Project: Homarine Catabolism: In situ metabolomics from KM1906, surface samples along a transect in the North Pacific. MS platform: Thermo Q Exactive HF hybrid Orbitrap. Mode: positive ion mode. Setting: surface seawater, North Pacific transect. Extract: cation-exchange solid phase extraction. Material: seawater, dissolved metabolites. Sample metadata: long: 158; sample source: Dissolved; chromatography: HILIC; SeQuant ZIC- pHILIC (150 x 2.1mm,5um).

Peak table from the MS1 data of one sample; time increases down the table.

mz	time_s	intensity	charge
93.070	766	1.5e4	-
375.116	767	1.5e4	-
174.112	767	1.5e4	-
322.867	769	1.9e4	-
234.918	770	8.5e4	-
301.884	770	1.7e4	-
378.862	771	4.4e4	1
334.089	771	1.8e4	-
212.033	771	1.6e4	-
356.880	772	8.9e4	-
280.899	772	3.4e4	-
120.972	772	2.7e4	-
375.887	772	2.4e4	-
314.146	772	1.8e4	-
279.902	773	3.4e4	-
416.847	773	3.0e4	-
278.995	774	2.3e4	-
358.877	774	2.1e4	-
97.084	774	1.7e4	-
230.175	774	1.6e4	-
268.893	775	3.3e4	-
318.895	775	2.0e4	-
299.943	775	2.0e4	-
314.886	775	1.8e4	-
212.936	775	1.5e4	-
300.885	776	8.1e4	-
240.918	776	6.5e4	-
274.894	776	2.7e4	-
300.977	776	2.3e4	-
298.909	776	1.7e4	-
416.861	776	1.6e4	-
230.916	776	1.6e4	-
244.932	776	1.5e4	-
478.865	777	7.5e4	-
275.928	777	4.3e4	-
477.868	777	1.9e4	-
553.870	777	1.7e4	-
219.936	778	1.7e4	-
166.144	778	1.6e4	-
353.905	779	3.6e4	-
452.880	779	1.7e4	-
288.289	779	1.6e4	-
399.891	780	6.5e4	-
338.870	780	3.5e4	-
475.893	780	3.5e4	-
438.829	780	2.5e4	-
100.040	780	2.2e4	-
296.918	780	2.1e4	-
124.042	780	2.0e4	-
381.880	780	2.0e4	-
202.143	780	1.8e4	-
294.877	780	1.6e4	-
480.860	781	2.0e4	-
596.878	781	1.6e4	-
315.920	782	4.2e4	-
357.880	782	2.1e4	-
380.858	782	1.9e4	-
203.955	783	6.9e4	-
479.863	783	3.1e4	-
179.010	783	1.9e4	-
423.903	783	1.5e4	-
178.993	784	1.6e4	-
227.432	785	1.7e4	-
178.122	785	1.7e4	-
105.070	785	1.5e4	-
227.200	786	1.6e4	-
139.050	786	1.6e4	-
502.881	787	1.7e4	-
195.138	787	1.7e4	-
333.055	787	1.5e4	-
202.180	788	1.6e4	-
457.879	789	2.9e4	-
404.858	789	1.9e4	-
274.910	790	3.0e4	-
159.065	790	1.9e4	-
402.884	791	4.0e4	-
122.006	791	3.9e4	-
357.098	792	1.7e4	-
202.933	793	2.1e4	-
77.039	794	3.1e4	-
191.988	794	1.8e4	-
166.144	794	1.7e4	-
98.060	794	1.7e4	-
106.052	794	1.6e4	-
460.854	794	1.9e4	-
124.041	794	1.8e4	-
143.011	794	1.5e4	-
304.899	795	3.7e4	-
574.852	795	1.7e4	-
382.876	796	7.0e4	-
129.091	796	1.6e4	-
70.041	796	1.5e4	-
186.944	799	2.5e4	-
340.348	799	1.8e4	-
435.950	800	2.0e4	-
157.122	800	1.5e4	-
96.958	801	7.0e4	-
547.915	801	1.8e4	-
284.294	801	1.5e4	-
95.024	802	7.6e4	-
